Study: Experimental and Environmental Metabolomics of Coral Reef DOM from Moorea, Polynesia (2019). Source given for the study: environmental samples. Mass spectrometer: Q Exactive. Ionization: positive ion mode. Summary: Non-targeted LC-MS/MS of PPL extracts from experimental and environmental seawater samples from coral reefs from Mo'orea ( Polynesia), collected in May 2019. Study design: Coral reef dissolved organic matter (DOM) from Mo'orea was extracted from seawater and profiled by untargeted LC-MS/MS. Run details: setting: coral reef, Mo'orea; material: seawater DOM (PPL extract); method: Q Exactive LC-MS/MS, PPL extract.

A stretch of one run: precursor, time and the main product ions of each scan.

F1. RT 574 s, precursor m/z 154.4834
abundant (> 30 %): 90.0005	108.0449	113.9640	126.0550	126.0913	136.0760	140.0349
less abundant (5–30 %): 110.0608	112.0762	124.0638
